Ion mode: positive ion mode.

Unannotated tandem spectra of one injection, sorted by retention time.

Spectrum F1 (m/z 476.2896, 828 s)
m/z:
83.0866 86.0938 118.0861 124.0824 321.8156 337.2710 370.0875 396.7595 410.8139 417.7590 429.7519 429.7618 432.7410 433.2298 433.2490 436.8514 453.7639 459.2776
rel_int:
52 39 39 42 49 66 61 50 43 45 77 53 49 100 57 48 50 49

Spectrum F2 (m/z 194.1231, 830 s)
m/z:
92.9123 103.0508 106.0718 107.0496 116.9692 119.0479 133.0618 134.0651 135.0057 135.0434 135.0741 136.0534 139.1119 140.9487 153.9368 194.1199
rel_int:
4 4 5 31 4 6 20 5 8 100 9 9 5 4 4 41

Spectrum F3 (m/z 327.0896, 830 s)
m/z:
115.0716 116.9710 153.0648 215.0284 230.8799 233.0294 233.0417 233.9013 251.9138 261.8951 263.8973 270.8946 279.9087 279.9257 280.8541 281.8973 283.8878 303.9405
rel_int:
51 37 56 34 33 39 39 30 65 93 49 32 100 39 40 34 71 43

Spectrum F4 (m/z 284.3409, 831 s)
m/z:
226.9025 228.8989 230.8878 231.8998 233.8945 238.8783 240.8765 251.9106 253.9062 256.8885 258.8824 261.8914 261.9242 263.9057 267.9011 269.9207 271.9084 279.9036
rel_int:
24 17 31 27 33 21 18 98 35 100 24 82 19 23 19 24 17 76

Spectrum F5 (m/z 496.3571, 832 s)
m/z:
86.0938 86.1080 91.0550 104.1054 124.9973 140.0705 143.0112 148.9579 184.0737 184.0965 184.1136 185.0779 229.8979 236.1454 317.8322 324.9808 361.8183 479.3154
rel_int:
7 7 4 28 13 9 6 4 100 15 6 6 6 4 5 4 5 6

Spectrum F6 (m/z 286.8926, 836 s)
m/z:
148.9611 228.8934 230.8736 233.8965 251.9092 253.9015 256.8868 258.8755 258.8912 261.8943 262.8906 263.8906 269.9236 271.2306 279.9048 281.9014 284.3307 285.3381
rel_int:
72 51 37 45 73 59 69 55 77 39 55 46 37 39 100 41 61 55

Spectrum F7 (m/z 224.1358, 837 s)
m/z:
79.0554 89.0388 91.0537 92.0574 93.0693 103.0546 108.0581 114.9614 119.0513 121.0641 132.9596 132.9689 159.9719 161.9715 164.0774 165.0551 181.9786 188.9833
rel_int:
18 8 56 21 37 18 8 8 8 74 13 14 8 12 12 100 9 10

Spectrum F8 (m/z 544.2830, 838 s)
m/z:
120.9662 135.1191 195.0016 195.0142 207.9981 208.0134 337.2758 359.9317 439.2237 439.2435 457.2350 457.2662 484.0428 521.1628 526.2477 532.2529 542.3218 542.3454
rel_int:
34 27 51 20 43 11 48 12 35 15 100 23 14 12 13 14 15 13

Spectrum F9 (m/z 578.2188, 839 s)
m/z:
171.0315 205.0519 228.9381 246.9530 292.1728 292.1823 292.9830 473.1623 473.2143 474.1707 475.1580 476.1605
rel_int:
6 5 6 8 6 4 4 100 9 22 45 7

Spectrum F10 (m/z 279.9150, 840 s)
m/z:
133.0249 141.0705 141.0869 149.0257 154.0785 155.9357 173.0531 173.0783 183.0405 184.0349 201.0468 209.8775 219.0575 226.8991 230.8908 253.8911 259.8900 269.9003
rel_int:
11 11 11 100 12 16 38 11 13 25 17 14 71 22 16 16 12 12

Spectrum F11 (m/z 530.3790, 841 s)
m/z:
84.0444 121.0757 122.0774 130.0487 187.0869 232.1079 233.0945 233.1138 250.1202 250.1542 251.1234
rel_int:
4 42 5 4 8 34 8 4 100 6 16

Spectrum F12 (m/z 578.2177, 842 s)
m/z:
133.0850 184.0773 185.0468 195.0285 221.0910 226.9426 241.9703 246.9522 248.9462 259.2068 473.1584 474.1383 474.1624 475.1403 475.1576 476.1479 476.7759 517.0333
rel_int:
10 19 14 11 10 13 13 12 15 10 100 12 19 27 33 17 14 10

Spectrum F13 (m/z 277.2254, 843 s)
m/z:
107.0843 149.0219 151.1104 162.9069 173.0624 177.0175 183.0559 201.0446 219.0556 244.1468 249.9264 251.9093 252.9107 253.9024 253.9062 259.1727 269.9222 271.8713
rel_int:
30 100 18 21 31 19 43 33 81 20 30 63 40 47 61 31 44 54

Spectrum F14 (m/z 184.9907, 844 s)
m/z:
104.9530 114.9594 114.9652 116.9727 117.9680 117.9807 118.9654 132.9673 132.9874 133.9741 133.9964 134.9612 148.9631 150.9545 157.9896 161.9675 173.9670 179.9790
rel_int:
8 17 18 77 5 21 11 46 6 23 7 21 100 20 6 12 9 13

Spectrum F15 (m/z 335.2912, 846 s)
m/z:
118.0856 168.0175 188.9076 197.1378 203.8783 219.8762 220.8936 230.8755 263.1255 286.8850 288.8843 290.8841 294.9100 306.8708 308.8632 317.9345 326.9078 330.9268
rel_int:
18 11 11 11 18 16 25 41 12 45 100 14 15 20 11 12 11 12

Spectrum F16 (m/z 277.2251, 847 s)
m/z:
95.0015 95.0836 121.0640 126.9810 129.0647 149.0221 153.9501 173.0513 205.0719 219.0563 229.8896 251.9046 253.9062 253.9452 256.9061 266.9659 269.9198 277.2289
rel_int:
20 18 19 17 18 87 18 25 19 100 21 36 71 28 22 25 57 26

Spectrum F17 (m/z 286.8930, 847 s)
m/z:
116.9708 212.8825 228.8918 233.9013 235.8997 235.9171 246.9176 251.9135 253.9056 256.8929 257.8814 258.8922 269.9203 279.9070 280.9129 281.9052 284.3400 285.3340
rel_int:
28 29 34 31 46 26 29 98 100 52 29 39 30 72 37 56 43 28

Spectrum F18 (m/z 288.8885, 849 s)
m/z:
135.9718 150.9592 151.9596 194.9461 230.8898 235.8981 236.8978 258.8865 260.8773 260.8889 263.8853 264.9053 271.9173 281.9010 282.8941 282.9039 283.8960 283.9087
rel_int:
46 56 34 46 77 62 31 100 28 30 51 35 35 75 29 41 50 52

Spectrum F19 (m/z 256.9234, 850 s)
m/z:
115.9628 132.9808 133.9759 135.9718 152.0433 210.9232 228.8909 233.8985 235.8915 246.9043 248.8949 251.9105 251.9222 252.9101 253.8887 253.9024 253.9214 253.9319
rel_int:
37 13 43 27 13 18 43 45 16 22 22 100 27 29 16 37 13 16

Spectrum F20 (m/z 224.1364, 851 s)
m/z:
91.0551 91.0723 92.0552 93.0693 107.0500 114.9558 116.9718 117.9797 119.0512 121.0654 132.9654 148.9585 148.9692 161.9681 165.0541 165.0714 179.9769 196.0367
rel_int:
69 18 21 56 9 15 29 14 16 20 57 22 13 21 100 14 17 10

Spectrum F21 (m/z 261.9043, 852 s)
m/z:
115.9633 116.9742 117.9797 118.0850 133.9754 209.9024 227.9112 228.8959 233.9113 235.8962 238.8692 238.8799 249.8912 251.9119 254.9046 255.8932 256.8878 258.8798
rel_int:
39 40 31 100 41 59 36 54 31 40 45 34 40 32 57 33 58 33

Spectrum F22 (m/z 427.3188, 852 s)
m/z:
95.0842 98.9814 111.0458 129.0568 140.0650 147.1169 195.1461 239.2372 247.2565 263.2381 310.3026 324.3257 337.8382 341.1956 358.8044 361.8126 378.8301 391.8900
rel_int:
54 28 58 32 27 34 24 25 24 46 27 32 27 100 34 34 32 28

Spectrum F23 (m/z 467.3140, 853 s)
m/z:
199.1266 213.9164 216.9833 235.0341 241.9094 286.8772 286.9692 292.1712 296.2885 299.1438 320.8371 333.8539 350.8242 354.8181 355.1643 402.0187 428.0911 443.8322
rel_int:
43 41 100 37 65 47 37 38 43 44 40 40 47 41 44 40 38 44

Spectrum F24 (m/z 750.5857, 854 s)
m/z:
133.1132 140.0678 149.0214 156.0331 178.1137 213.0643 264.1147 312.1498 313.7232 356.9089 363.1043 546.9468 589.6062 620.6786 668.6846 699.4070 702.0836 709.6597
rel_int:
38 60 37 38 47 37 39 37 39 37 38 39 37 41 53 100 61 72

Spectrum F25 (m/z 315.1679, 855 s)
m/z:
81.0673 91.0521 110.9543 113.0588 133.9818 174.0443 179.9810 200.0588 218.9905 221.8838 222.1598 226.9587 228.9255 250.8780 251.8998 252.9091 269.9582 313.3693
rel_int:
41 100 41 49 47 43 41 48 44 44 47 43 48 44 49 59 44 65

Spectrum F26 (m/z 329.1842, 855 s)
m/z:
161.0094 202.8976 221.9864 230.8840 232.8810 235.9009 248.9106 253.9045 263.8935 281.0563 281.9017 283.8902 283.9122 296.0119 304.9210 308.0040 325.9354 329.1825
rel_int:
16 23 17 19 23 27 22 24 31 20 100 18 18 17 21 19 31 16

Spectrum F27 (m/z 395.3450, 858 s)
m/z:
105.0724 115.9635 133.9722 155.0175 155.9988 160.9745 195.1169 237.8470 255.9014 296.8953 347.8898 348.8614 349.8418 349.9096 351.8402 352.9202 353.8399 367.1957
rel_int:
53 52 52 51 45 32 91 34 35 33 59 45 49 80 100 33 57 97

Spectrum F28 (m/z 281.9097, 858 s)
m/z:
121.0274 122.0313 148.9654 149.0230 150.0276 151.0275 167.0340 168.0398 220.0597 233.8990 251.9115 261.8919 280.0985
rel_int:
9 5 5 100 76 7 9 6 7 5 5 6 10

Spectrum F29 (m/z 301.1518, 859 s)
m/z:
133.9827 170.1045 184.0080 235.9059 238.8877 245.0675 245.0783 246.8821 246.9011 248.9033 251.9104 251.9303 252.9213 255.9031 261.8975 261.9085 263.9244 279.9039
rel_int:
96 35 33 84 47 59 100 60 52 56 98 54 37 43 45 55 60 82

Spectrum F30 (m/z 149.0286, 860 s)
m/z:
93.0347 111.0458 121.0294 121.0549 121.0632 122.0335
rel_int:
13 11 100 6 4 19

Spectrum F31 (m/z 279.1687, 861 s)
m/z:
121.0289 149.0239 150.0273 167.0352
rel_int:
11 100 10 7

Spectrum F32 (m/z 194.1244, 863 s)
m/z:
79.0580 94.9016 105.0692 105.0793 107.0476 108.0517 108.0629 116.9692 133.0640 133.0779 135.0441 135.0720 135.9702 136.0477 164.0519 176.0677 192.1403
rel_int:
4 6 9 4 37 5 5 5 18 4 100 5 4 20 5 4 8

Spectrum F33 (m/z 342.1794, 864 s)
m/z:
133.9765 140.0669 193.0135 200.9388 213.9321 228.8919 240.0547 241.9297 246.8980 277.8805 278.9098 279.9006 279.9462 294.0399 295.9027 301.1425 301.2086 303.1445
rel_int:
11 7 8 8 8 10 7 7 7 12 7 28 8 7 10 100 13 8

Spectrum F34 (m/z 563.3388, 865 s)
m/z:
140.0706 158.0243 173.0444 191.0499 247.1087 247.1208 254.9288 261.1353 285.1725 301.1461 301.1689 302.1829 303.1805 304.1768 326.1870 326.1995 429.8142 518.8867
rel_int:
12 6 19 26 18 16 6 6 11 8 8 11 100 14 8 8 8 6

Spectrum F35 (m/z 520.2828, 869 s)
m/z:
88.0349 104.1078 114.0915 124.9991 184.0720 214.1270 313.2489 342.8305 374.7361 415.2227 433.2332 454.7708 476.2139 494.8306 497.0327 500.3013 502.2575 503.1445
rel_int:
23 38 22 39 100 22 23 26 35 88 41 30 24 23 25 28 48 30

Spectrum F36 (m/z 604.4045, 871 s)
m/z:
87.0447 121.0654 161.0970 163.0764 177.1273 178.1295 207.1033 208.1047 217.1239 219.1380 263.1653 263.1905 264.1689 475.2302 476.2404 531.2941
rel_int:
12 5 6 28 100 16 40 6 5 13 73 8 17 26 8 11

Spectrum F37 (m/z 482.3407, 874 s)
m/z:
123.1181 155.0090 182.0199 184.0246 258.9742 310.3103 310.3323 313.1168 341.3063 341.3899 342.3137 374.8263 421.2669 421.2792 422.2794 422.8149 464.3100 477.3036
rel_int:
8 7 5 5 5 12 7 6 100 7 19 6 7 12 7 6 9 6

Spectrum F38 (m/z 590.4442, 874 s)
m/z:
121.0677 133.0849 140.0680 175.1230 177.1164 247.2055 248.2008 279.1589 291.2314 301.1474 315.1524 335.2639 447.2671 494.6706 573.3828 573.4099 574.3994 576.1226
rel_int:
13 23 15 16 17 52 14 14 34 22 24 14 25 17 28 100 48 16

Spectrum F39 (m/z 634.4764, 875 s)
m/z:
83.0866 118.0861 121.0960 133.0909 135.1272 140.0379 159.0555 177.1127 180.9146 228.9533 233.1393 233.1720 278.9277 491.3661 492.3750 552.7800 617.4282 618.4283
rel_int:
41 79 46 56 71 39 40 100 38 38 67 46 38 40 91 40 61 50

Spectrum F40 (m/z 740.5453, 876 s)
m/z:
140.0687 149.0233 156.0408 263.2403 264.2399 306.2811 315.1584 337.2652 388.2883 469.8495 599.5034 599.5516 599.7498 600.3694 600.4867 600.5116 662.0650 740.5384
rel_int:
16 12 15 18 18 16 14 12 11 10 100 18 10 10 11 40 11 30

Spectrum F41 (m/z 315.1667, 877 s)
m/z:
106.0891 116.9693 136.1184 143.0044 143.0905 158.9879 202.1254 218.8773 219.8681 235.0012 243.2101 251.9102 255.2206 269.9206 274.8826 294.0635 299.1888 308.9020
rel_int:
53 47 58 50 48 50 48 52 52 52 58 85 95 94 100 58 48 50

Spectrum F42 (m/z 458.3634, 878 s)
m/z:
121.0624 121.0708 133.0843 165.0947 209.1298 220.1018 247.2067 291.2339 315.1505 315.1789 315.2057 320.8242 333.1732 335.2609 363.1976 394.1078 441.3261 442.3249
rel_int:
12 8 10 11 13 11 17 20 10 100 13 11 18 11 8 10 54 25

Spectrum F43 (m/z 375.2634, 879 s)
m/z:
115.0862 117.9697 119.0847 131.0689 140.0741 150.0491 167.0932 207.1003 214.2009 248.0515 251.1756 276.2014 288.2023 304.9436 315.1583 330.8622 341.0881 349.1174
rel_int:
100 38 34 35 31 34 33 31 31 30 49 38 31 35 63 31 41 30

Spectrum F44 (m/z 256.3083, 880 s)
m/z:
115.9648 117.9622 135.9720 140.0669 144.1764 171.1123 185.0686 187.1088 192.8732 209.9031 221.9043 228.8965 228.9093 233.8981 239.1459 246.9054 251.9102 254.0643
rel_int:
23 38 24 26 87 24 24 25 26 24 25 75 38 62 28 46 100 31

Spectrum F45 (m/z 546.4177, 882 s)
m/z:
89.0591 89.0677 133.0938 135.1164 163.9696 177.1255 211.0789 219.1378 266.1786 269.1759 282.1584 381.0533 382.1209 422.0975 529.3696 529.3895 530.3729 531.4279
rel_int:
49 51 59 76 56 62 84 57 52 86 52 51 52 51 100 92 98 52

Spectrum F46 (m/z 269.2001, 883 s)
m/z:
128.0597 128.0676 133.9787 143.1208 158.1527 171.0806 171.0962 171.1191 196.0218 196.0882 196.9687 213.1277 213.1458 214.1285 214.1321 225.1497 226.1311 227.1384
rel_int:
28 17 14 11 26 100 23 14 12 32 15 79 20 27 36 11 16 51

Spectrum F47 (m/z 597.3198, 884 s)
m/z:
109.1045 116.0687 133.0876 177.1235 223.0186 238.0666 301.1393 310.3053 324.8171 337.2750 337.3188 338.2727 393.7560 415.2529 415.2770 522.1523 527.0610 583.4456
rel_int:
10 8 20 9 9 10 11 8 9 100 24 18 9 47 9 9 10 17

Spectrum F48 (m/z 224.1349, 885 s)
m/z:
93.0686 105.0432 106.0623 114.9515 121.0658 130.0299 132.9668 148.9784 151.9848 155.9738 165.0558 165.0731 177.9580 177.9781 178.9576 187.9904 196.9745 200.9683
rel_int:
98 24 29 39 79 24 34 26 26 32 100 24 57 24 37 30 27 45

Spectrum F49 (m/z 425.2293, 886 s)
m/z:
102.0694 133.0839 140.0687 151.0992 171.7978 177.1158 182.1087 221.1365 239.1506 239.1685 240.1572 241.1511 327.3381 365.2000 366.2117 382.8514 389.3093 407.3396
rel_int:
14 30 20 17 15 22 14 13 100 35 15 20 13 23 17 20 13 21

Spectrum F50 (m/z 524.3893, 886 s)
m/z:
80.0520 104.1121 184.0752 184.1086 189.0318 270.3354 298.3455 322.8234 337.2779 399.7982 439.8450 495.8347 496.8359 506.3691 507.3806 509.4048 522.5777 522.5975
rel_int:
13 20 100 17 12 17 17 15 14 22 12 49 28 22 23 28 24 79

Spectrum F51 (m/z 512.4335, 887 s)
m/z:
89.0638 109.1013 177.1092 178.1394 195.1246 219.0651 281.9064 327.1778 327.2026 328.2045 340.2680 341.2631 358.2971 364.0442 423.7300 464.1680 469.3440 488.7355
rel_int:
13 11 7 10 13 11 7 16 100 31 30 8 8 7 10 6 14 7

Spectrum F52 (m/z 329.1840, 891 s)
m/z:
99.0424 140.0759 165.0884 175.1325 180.0387 225.8945 230.8892 239.2395 240.0334 248.9063 253.9107 259.1034 263.8943 271.0131 281.9024 293.2503 308.9060 327.2326
rel_int:
31 34 46 34 67 33 70 35 40 100 41 36 47 35 65 51 66 71

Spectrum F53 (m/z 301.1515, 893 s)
m/z:
111.1153 111.1285 113.0556 121.0977 169.1137 171.1043 177.1092 186.0946 191.1402 199.1720 230.1455 246.9004 261.9225 282.2844 283.1776 283.2804 287.1819 299.0988
rel_int:
100 36 24 27 24 25 26 24 26 24 24 24 24 26 41 35 25 24

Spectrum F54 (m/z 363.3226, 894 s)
m/z:
90.0644 116.9825 133.0879 139.0524 151.1002 156.0465 177.1072 180.0160 195.1227 195.1483 240.2350 243.1003 251.0401 251.0597 311.9011 327.0501 337.9389 340.9115
rel_int:
26 45 100 26 49 25 24 23 68 29 24 23 99 56 25 38 24 24

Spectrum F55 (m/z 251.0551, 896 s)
m/z:
94.0609 107.0516 152.0610 153.0637 153.1003 170.0726 172.0889 175.0152 175.0373 179.0601 193.0833 196.9677 221.9477 230.9962 232.2123 233.0334 235.9409 241.9860
rel_int:
14 12 100 56 16 16 13 54 13 13 24 22 15 14 14 100 14 26

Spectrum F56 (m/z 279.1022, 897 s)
m/z:
121.0296 122.0329 149.0240 150.0276 154.0763 183.0405 201.0470 219.0582
rel_int:
7 6 100 10 6 8 8 25

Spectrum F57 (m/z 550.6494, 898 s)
m/z:
89.0620 127.1484 133.0889 133.9890 140.0705 177.1113 177.1296 184.0716 217.0444 269.1364 298.3475 299.3463 299.3583 307.2549 325.0351 355.7675 409.2981 489.0673
rel_int:
12 9 13 9 8 12 16 8 9 8 100 11 20 8 8 8 8 9

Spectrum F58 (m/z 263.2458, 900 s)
m/z:
79.0539 95.0463 95.0857 95.0903 96.0924 107.0832 109.1007 109.1111 121.1028 155.1081 155.9700 161.1339 162.1419 173.1165 173.9979 174.1142 197.9877 229.1424
rel_int:
13 14 28 29 15 14 79 32 17 23 19 22 14 70 13 18 15 100

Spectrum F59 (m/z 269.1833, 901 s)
m/z:
81.0701 91.0536 98.1001 110.1030 119.0346 121.1121 121.9719 127.1104 133.0864 135.0044 135.1165 153.0719 168.1476 196.9614 211.0491 226.1303 242.0131 250.9944
rel_int:
88 59 64 59 59 100 60 60 90 55 81 62 55 95 57 79 59 57

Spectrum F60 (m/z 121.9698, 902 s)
m/z:
95.0619 106.0646 107.0357 107.0746 110.0612 121.9669
rel_int:
79 87 25 100 43 41

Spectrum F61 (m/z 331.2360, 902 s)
m/z:
129.0577 150.1616 163.9676 186.0758 189.0149 209.1653 217.1031 223.1489 243.1122 248.1938 248.2131 265.9988 286.8811 290.2518 299.1412 329.1853 329.2416 329.2799
rel_int:
27 21 23 22 21 21 23 30 22 41 27 26 22 100 27 22 64 34

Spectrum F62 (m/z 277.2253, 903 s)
m/z:
121.0355 141.0706 149.0231 153.0721 154.0854 167.0352 173.0501 183.0349 219.0533
rel_int:
8 6 100 6 5 11 5 9 34

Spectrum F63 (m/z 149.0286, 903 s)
m/z:
80.1123 88.0766 105.0715 106.9122 108.9031 109.0754 116.9709 121.0278 121.0438 122.9748 123.9667 123.9872 134.0971
rel_int:
4 8 9 5 10 18 7 28 10 7 100 13 8

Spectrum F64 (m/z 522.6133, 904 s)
m/z:
89.0583 104.1109 171.1363 184.0735 190.9106 270.3172 285.2577 298.3445 299.3451 301.7841 321.8049 382.8245 399.7907 477.8221 493.8519 495.8143 495.8394 496.8375
rel_int:
26 20 16 69 12 80 11 54 24 17 13 12 15 14 16 12 100 23

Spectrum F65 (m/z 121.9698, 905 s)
m/z:
95.0627 100.9482 102.0942 118.9678 120.0824
rel_int:
100 69 79 86 52

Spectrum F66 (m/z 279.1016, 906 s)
m/z:
121.0263 121.0398 133.0224 149.0239 149.0395 150.0216 167.0356 171.0391 173.0517 201.0483 219.0570 222.1074 248.1022
rel_int:
4 5 4 100 18 5 8 4 35 5 44 5 4

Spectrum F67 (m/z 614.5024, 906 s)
m/z:
89.0608 133.0879 177.1162 199.1279 203.0700 217.1233 239.0962 300.0565 301.0663 337.2639 357.0676 358.0828 415.2493 415.2950 416.2499 416.2679 597.4622 598.4537
rel_int:
13 24 13 22 16 14 12 14 22 13 13 16 100 17 40 21 36 15

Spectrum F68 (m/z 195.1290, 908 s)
m/z:
81.0357 90.0458 105.0693 106.0765 107.0502 134.0598 135.0441 136.0468 162.0932 164.1402 181.0588
rel_int:
6 8 9 4 41 4 100 8 5 5 4

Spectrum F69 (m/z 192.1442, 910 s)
m/z:
89.0389 95.0209 95.0508 103.0570 105.0688 106.0781 106.9091 107.0506 121.9871 122.0383 133.0664 133.0991 135.0448 135.0596 149.1279 150.1335 173.1287 192.1405
rel_int:
10 8 10 8 100 9 9 36 10 13 88 8 89 12 10 9 10 18

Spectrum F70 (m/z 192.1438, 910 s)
m/z:
80.0616 81.0343 105.0472 105.0675 106.0715 107.0480 108.9055 132.0697 133.0658 134.0631 135.0433 135.0685 147.9619 149.9265 153.0454 154.9565 160.0455 183.0292
rel_int:
12 9 9 73 28 50 14 10 100 16 68 9 9 17 10 9 9 10

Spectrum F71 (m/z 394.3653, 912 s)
m/z:
89.0595 107.0712 133.0850 151.0942 177.1110 195.1234 196.1260
rel_int:
13 5 12 6 9 100 5

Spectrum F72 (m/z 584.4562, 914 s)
m/z:
89.0735 156.0771 172.9857 199.1267 203.1038 205.1091 263.2000 264.2789 265.1606 286.8578 313.2706 337.2161 343.1273 359.1031 399.1571 416.3007 416.3148 582.6168
rel_int:
65 69 75 67 67 100 71 65 67 67 65 63 81 92 69 65 83 65

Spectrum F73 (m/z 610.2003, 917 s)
m/z:
149.0465 167.0479 239.0933 240.1001 241.0933 267.0042 285.0015 285.0179 286.0080 299.0628 300.0649 304.0271 355.0701 356.0691 373.0808 373.0987 374.0903 418.9936
rel_int:
11 16 89 8 15 9 11 14 8 63 10 13 100 28 18 10 12 20

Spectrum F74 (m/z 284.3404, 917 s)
m/z:
79.0553 81.0729 89.0591 101.0236 112.0827 113.0832 133.1027 137.1383 161.0638 163.1395 208.0642 215.1025 221.8975 228.8816 245.0302 265.2429 266.1086 267.2437
rel_int:
65 42 43 58 43 45 100 43 51 51 46 51 48 57 51 46 98 46
